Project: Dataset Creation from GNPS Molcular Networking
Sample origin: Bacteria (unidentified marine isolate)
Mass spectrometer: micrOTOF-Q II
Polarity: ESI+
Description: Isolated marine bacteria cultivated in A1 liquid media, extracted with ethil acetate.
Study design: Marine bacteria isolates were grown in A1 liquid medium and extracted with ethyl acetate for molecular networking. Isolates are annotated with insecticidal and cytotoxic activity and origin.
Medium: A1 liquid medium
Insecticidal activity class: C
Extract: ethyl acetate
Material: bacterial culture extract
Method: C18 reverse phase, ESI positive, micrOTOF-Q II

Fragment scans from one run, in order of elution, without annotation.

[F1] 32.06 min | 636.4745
strong (>30%): 97.069 117.087 262.190 270.716 275.256 291.228 297.279 299.726 311.283 349.255 407.288 465.350 466.351 523.368 599.424 623.509
medium (5-30%): 269.724 292.214 350.242 371.237 389.245 621.418

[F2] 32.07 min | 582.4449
strong (>30%): 130.037 133.082 283.188 283.253 285.279 313.309 314.316 327.200 333.180 353.214 357.330 371.231 377.212 397.234 461.241 479.407 565.426
medium (5-30%): 265.156 421.236 485.352 529.350 567.440

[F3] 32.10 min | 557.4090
strong (>30%): 371.223 554.544 555.553
medium (5-30%): 109.096 117.100 131.063 133.086 271.145 283.168 283.264 305.245 311.282 312.284 313.293 358.349 397.254 419.368 423.320 423.469 425.312 540.402 547.362

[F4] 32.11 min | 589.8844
strong (>30%): 95.082 101.067 117.091 133.087 262.131 270.239 283.172 283.262 285.266 293.162 297.036 313.162 313.312 424.250 454.358 512.407 557.394 573.394 574.399 585.358 587.416 587.565

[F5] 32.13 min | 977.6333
strong (>30%): 582.277 596.308 597.303
medium (5-30%): 283.288 301.139 318.160 319.142 354.160 364.213 389.207 403.231 448.198 465.231 496.317 551.297 568.314 570.438 571.426 583.280 584.301 597.491 598.315

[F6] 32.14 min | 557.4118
strong (>30%): 133.084 313.309 371.227 554.545 555.549
medium (5-30%): 97.097 117.089 265.165 267.173 269.289 283.169 283.257 309.185 311.216 357.335 397.243 415.238 428.259 441.265 513.429 539.420 547.328

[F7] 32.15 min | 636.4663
strong (>30%): 99.073 115.074 117.092 133.085 291.210 310.198 311.294 321.230 339.324 349.259 350.246 353.214 371.228 383.344 407.303 425.294 465.335 523.377 617.418 634.432
medium (5-30%): 313.192 445.267

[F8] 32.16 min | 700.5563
strong (>30%): 700.554
medium (5-30%): 301.271
weak (<5%): 117.089 133.091 251.183 270.031 295.229 299.719 302.292 309.193 357.174 358.320 367.258 477.365 495.388 503.307 535.424 544.388 621.418 636.382 683.508 698.516

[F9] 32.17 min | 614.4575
strong (>30%): 415.252 595.475 614.463
medium (5-30%): 111.112 113.059 133.086 265.163 285.269 300.163 311.280 323.215 329.311 339.327 353.208 359.210 416.248 485.344 547.329 594.444 596.476 597.450 612.621

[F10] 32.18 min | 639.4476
strong (>30%): 109.104 115.074 117.083 291.214 313.237 349.269 353.214 383.339 389.257 407.310 408.297 425.309 447.272 465.349 498.370 502.315 504.309 506.326 533.441 623.532 624.512 637.422

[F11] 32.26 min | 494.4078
strong (>30%): 130.039
medium (5-30%): 87.048 111.113 113.014 113.128 131.055 283.182 285.275 329.314 391.342 392.349 435.362 477.366 478.379
weak (<5%): 102.056 119.082 269.267 284.262 299.298 352.353 388.336 393.362

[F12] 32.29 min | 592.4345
strong (>30%): 95.080 121.142 133.080 134.088 255.232 265.167 270.216 295.301 295.701 308.072 309.202 327.208 377.213 383.340 441.273 446.381 485.304 547.340 565.386 573.402 574.351 590.387

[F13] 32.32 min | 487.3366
strong (>30%): 487.340
medium (5-30%): 377.207 485.356
weak (<5%): 93.067 97.003 102.086 104.064 107.079 133.154 262.129 275.265 284.279 302.200 313.261 362.209 372.325 385.263 405.415 451.298 453.367 467.516 477.262

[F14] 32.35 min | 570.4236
strong (>30%): 107.087 111.111 133.085 285.280 315.179 339.317 371.228 425.326 441.323 503.307 547.370 553.408 570.423
medium (5-30%): 109.098 283.174 291.241 303.221 312.302 329.311 353.222 437.268 551.453

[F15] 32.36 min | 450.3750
strong (>30%): 103.036 285.277 392.336 433.342
medium (5-30%): 107.079 125.138 127.071 283.269 292.177 303.100 319.119 329.304 332.184 335.171 339.331 340.269 347.314 391.337 414.321 432.192 434.334 448.335

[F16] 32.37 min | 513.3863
strong (>30%): 133.082 327.203 471.100 472.099 473.095 474.098
medium (5-30%): 298.269 303.248 313.319 328.201 335.286 359.198 377.282 426.338 436.305 444.397 459.248 471.266 476.295 494.423 495.394 511.419

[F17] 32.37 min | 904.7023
strong (>30%): 173.198 341.051 415.051 430.263 440.125 464.209 482.540 542.165 545.388 613.399 660.377 765.817 824.341 866.591 892.621 901.286 902.824
medium (5-30%): 340.908 546.412 546.774 616.076 856.696

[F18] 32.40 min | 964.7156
strong (>30%): 964.715
medium (5-30%): 117.086 133.095 283.169 355.284 358.317 408.313 485.287 569.279 728.576 947.674 948.694 949.719 950.697
weak (<5%): 268.113 310.200 313.330 315.312 398.349 401.381 463.197 534.572

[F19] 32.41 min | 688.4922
strong (>30%): 311.301 397.223 415.233 483.363 653.456
medium (5-30%): 97.097 107.084 125.096 143.094 312.298 355.071 380.219 416.239 431.089 432.091 484.358 484.472 485.373 503.319 556.504 654.449 671.516

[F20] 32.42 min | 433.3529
strong (>30%): 99.041 111.113 119.084 275.262 277.214 283.245 284.227 291.197 295.221 301.302 309.265 335.061 339.301 365.296 366.312 373.301 378.291 390.244 393.277 399.326 431.307 431.436

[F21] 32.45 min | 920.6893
strong (>30%): 133.094 264.179 287.244 492.323 524.827 905.640
medium (5-30%): 113.064 168.800 300.802 313.337 351.203 403.950 474.289 517.829 647.941 698.333 722.510 742.190 763.662 917.183 918.404 918.823

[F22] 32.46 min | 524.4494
strong (>30%): 522.597
medium (5-30%): 270.315 271.154 285.279 327.198 507.423
weak (<5%): 286.282 298.340

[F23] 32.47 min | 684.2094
strong (>30%): 355.065 359.034 429.091 430.093 431.080
medium (5-30%): 283.274 285.015 297.277 299.064 311.291 342.996 343.999 361.025 402.971 415.230 537.392 563.373 571.448 622.149 653.457 667.526 668.529

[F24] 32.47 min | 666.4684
strong (>30%): 311.290
medium (5-30%): 106.028 149.054 283.269 286.102 295.693 301.279 311.003 312.297 324.286 339.408 343.252 394.437 421.213 499.424 505.427 557.382 621.402 648.442 649.657 663.475 664.487

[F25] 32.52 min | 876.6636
strong (>30%): 471.106
medium (5-30%): 472.099 472.224 473.105 860.638 861.627
weak (<5%): 116.066 117.086 309.178 358.335 447.798 490.670 527.363 863.650

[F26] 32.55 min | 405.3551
strong (>30%): 87.036 97.093 105.070 107.072 111.006 111.104 117.092 133.083 230.954 283.271 297.238 303.280 304.298 329.296 347.318 356.183 361.298 367.284 389.320 403.415
medium (5-30%): 355.387 396.119

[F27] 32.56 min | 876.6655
strong (>30%): 471.101
medium (5-30%): 116.049 395.162 472.104 860.639 861.653 862.617 876.660
weak (<5%): 284.712 286.028 329.274 349.290 416.234 472.264 473.100 502.017 583.285 589.450 666.491 762.551 807.761 860.346

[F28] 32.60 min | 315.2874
strong (>30%): 119.085 263.161 313.377

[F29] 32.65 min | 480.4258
strong (>30%): 271.259 285.278 329.307 330.304
medium (5-30%): 103.064 111.125 112.122 113.133 133.088 136.079 169.191 267.179 272.289 283.170 387.348 388.343 413.304 427.351 453.031 463.392 477.241 477.373

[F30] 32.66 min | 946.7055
strong (>30%): 109.095 133.092 266.193 349.260 408.319 442.261 486.335 582.313 596.334 788.757 861.540 930.692 946.699
medium (5-30%): 134.979 222.920 364.238 485.369 510.333 548.226 611.221 925.270 931.692

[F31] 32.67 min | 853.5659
strong (>30%): 99.074 284.239 313.735 329.248 334.777 367.269 375.845 377.225 386.228 396.232 405.276 406.945 409.476 424.309 462.964 520.271 532.434 672.468 685.704 757.458 758.513 810.500

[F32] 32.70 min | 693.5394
strong (>30%): 412.282 413.287
medium (5-30%): 294.223 309.265 319.241 337.254 338.254 414.281 430.294 431.300 448.307 449.298 461.274 479.293 640.492 641.491 658.507 675.402
weak (<5%): 107.086 109.100 659.492 677.511

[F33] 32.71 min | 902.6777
strong (>30%): 117.081 131.084 340.310 397.240 425.307 512.400 755.564 853.375 887.661 888.890
medium (5-30%): 110.098 314.999 365.396 765.789 765.924 887.377 888.685

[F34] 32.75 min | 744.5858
strong (>30%): 744.580
medium (5-30%): 727.553 728.561
weak (<5%): 133.087 309.191 313.310 353.217 357.333 358.339 397.240 503.305 729.553 730.565

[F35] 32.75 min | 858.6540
strong (>30%): 133.125 409.311 450.271 842.639 844.615 858.660
medium (5-30%): 110.884 124.052 286.908 385.468 397.247 441.264 489.458 521.436 621.920 732.612 798.449 798.622 800.681 808.502 838.252 843.611

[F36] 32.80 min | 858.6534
strong (>30%): 133.086 842.624 858.647
medium (5-30%): 131.048 134.089 137.125 353.226 355.229 397.263 406.236 416.265 467.763 485.285 500.335 511.924 529.386 530.318 598.330 771.467 841.639 843.622 844.560

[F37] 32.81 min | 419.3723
strong (>30%): 109.069 120.115 124.038 270.079 271.147 295.226 302.111 311.174 365.299
medium (5-30%): 103.068 121.099 257.248 265.155 277.199 278.238 303.974 315.365 321.145 329.319 366.303 401.329 405.364

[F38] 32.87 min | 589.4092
strong (>30%): 589.416
medium (5-30%): 99.072 105.063 133.100 283.266 291.236 293.267 309.214 557.434 570.400 573.417 575.455 587.428
weak (<5%): 91.052 119.088 301.267 399.240 423.204 433.928 500.321 552.447 586.426

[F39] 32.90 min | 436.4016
strong (>30%): 285.279 343.320 419.367
medium (5-30%): 111.112 113.012 113.089 117.091 125.170 129.097 141.160 152.146 286.286 344.152 344.328 350.168 357.323 361.313 381.284 401.346 421.361 422.654 434.309

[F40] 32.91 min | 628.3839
strong (>30%): 136.039 404.122
medium (5-30%): 101.050 117.086 131.099 134.055 258.228 279.161 302.272 306.725 327.213 371.230 405.131 415.268 423.262 425.313 472.305 516.244 517.249 591.513 609.472 626.495

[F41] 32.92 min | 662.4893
strong (>30%): 662.484
medium (5-30%): 321.217
weak (<5%): 273.212 284.253 293.187 294.222 295.195 324.700 327.200 335.272 356.791 369.299 380.893 394.734 416.818 461.274 483.366 642.511 656.508 659.521 660.438 660.697

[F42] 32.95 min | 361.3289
strong (>30%): 91.057 109.985 116.045 121.113 130.151 133.056 263.870 328.207
medium (5-30%): 328.349

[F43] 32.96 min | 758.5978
strong (>30%): 758.599
medium (5-30%): 301.272
weak (<5%): 87.043 109.097 131.099 133.082 281.258 295.245 302.217 367.230 373.760 383.323 404.936 425.791 513.395 514.863 535.422 548.633 579.477 743.522 756.428 756.966

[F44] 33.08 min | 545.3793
strong (>30%): 545.380
weak (<5%): 101.055 110.099 157.063 264.206 281.333 299.126 343.313 348.189 414.289 436.092 482.377 485.340 489.315 531.444 542.354 542.563 542.772 542.925 543.395

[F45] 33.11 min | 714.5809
strong (>30%): 113.091 117.094 131.098 152.018 266.092 284.708 299.283 301.278 303.278 310.273 339.263 345.306 371.225 433.345 451.365 523.405 532.646 637.228 650.060 693.652 697.516 712.694

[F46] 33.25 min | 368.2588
strong (>30%): 368.262
medium (5-30%): 99.021 126.038
weak (<5%): 97.005 98.000 111.039 122.097 127.040 128.032 146.917 165.850 268.194 270.116 334.178 353.337

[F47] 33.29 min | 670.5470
strong (>30%): 670.546
medium (5-30%): 301.276
weak (<5%): 97.064 111.116 117.089 257.238 262.209 279.193 283.247 302.282 329.196 337.235 353.232 389.300 401.075 447.302 448.283 465.401 538.918 559.544 622.410 633.391

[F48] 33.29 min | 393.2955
strong (>30%): 393.294
weak (<5%): 85.091 89.056 107.085 111.117 117.092 133.085 134.092 151.096 299.298 313.147 313.300 314.237 329.997 343.329 366.950 375.356 376.346 376.842 377.347 391.218 391.317

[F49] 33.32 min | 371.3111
strong (>30%): 100.001 101.057 105.063 111.040 129.050 369.259 369.439
medium (5-30%): 322.806
weak (<5%): 369.012

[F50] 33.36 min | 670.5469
strong (>30%): 670.545
medium (5-30%): 301.273
weak (<5%): 95.084 97.093 99.063 117.087 131.100 221.137 263.184 281.204 301.754 302.273 303.274 345.296 407.331 423.327 447.364 448.373 449.300 453.361 640.931 654.525

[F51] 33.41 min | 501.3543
strong (>30%): 501.355
weak (<5%): 102.127 317.104 323.861 346.103 413.142 430.308 433.067 443.759 466.130 467.210 467.352 478.109 480.819 486.271 498.724 499.389

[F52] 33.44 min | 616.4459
strong (>30%): 616.447
medium (5-30%): 331.189 406.288 415.249 416.260 581.411 587.794 597.437 614.537
weak (<5%): 115.106 170.094 275.192 288.188 291.105 307.186 331.289 353.349 371.236 393.249 464.395 498.340 562.327

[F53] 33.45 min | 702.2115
strong (>30%): 299.062 371.102 372.101 373.095 429.082 445.117 446.118 700.557
medium (5-30%): 281.053 285.012 286.000 297.077 300.076 303.024 342.988 355.068 356.073 357.074 359.013 430.087 447.109 683.532

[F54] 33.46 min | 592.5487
strong (>30%): 130.157
medium (5-30%): 102.135 105.069 113.127 122.100 131.167 143.083 296.216 311.287 312.286 316.285 327.197 328.190 339.333 341.282 409.463 490.271 567.292 573.378 574.598 578.467 589.439

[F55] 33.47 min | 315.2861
strong (>30%): 281.214 286.174 313.242
medium (5-30%): 313.101

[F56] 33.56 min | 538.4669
strong (>30%): 271.260 327.199 329.307 536.606
medium (5-30%): 112.110 117.080 131.118 280.167 282.276 284.334 285.283 298.342 312.280 330.325 387.351 445.388 474.087 501.452 521.424 521.554 524.520 535.074

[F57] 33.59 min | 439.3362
strong (>30%): 439.337
medium (5-30%): 437.323
weak (<5%): 105.075 275.201 277.160 297.248 314.281 351.285 357.171 359.306 372.816 434.787 436.811 436.981 437.083

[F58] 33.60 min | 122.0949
strong (>30%): 72.188 87.654
medium (5-30%): 57.372

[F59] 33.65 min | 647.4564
strong (>30%): 647.451
medium (5-30%): 104.100 645.457
weak (<5%): 101.074 130.042 133.089 311.308 318.051 354.261 357.310 373.331 391.256 399.168 400.189 409.327 415.245 438.333 459.297 502.305 604.444 622.530 644.526

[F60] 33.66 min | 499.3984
strong (>30%): 499.397
medium (5-30%): 130.040
weak (<5%): 105.067 107.074 153.172 271.170 272.165 298.363 312.037 327.181 337.391 388.157 391.374 416.995 420.676 437.692 457.142 464.110 482.378 485.400 496.845 497.405

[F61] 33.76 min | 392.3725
strong (>30%): 297.240
medium (5-30%): 110.096 133.124 134.083 200.961 254.235 287.052 296.767 297.092 298.237 302.273 312.156 313.211 317.899 375.353
weak (<5%): 389.062

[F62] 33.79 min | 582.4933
strong (>30%): 301.269 582.497
medium (5-30%): 302.276 359.321 360.319
weak (<5%): 97.093 117.088 125.132 131.106 142.084 261.250 297.322 340.240 371.133 373.317 378.332 417.341 435.359 475.393 503.311 565.449 579.333

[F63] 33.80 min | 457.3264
strong (>30%): 455.369 457.332
weak (<5%): 106.058 139.137 296.161 304.207 311.298 315.176 397.180 423.365 431.245 452.921 454.338
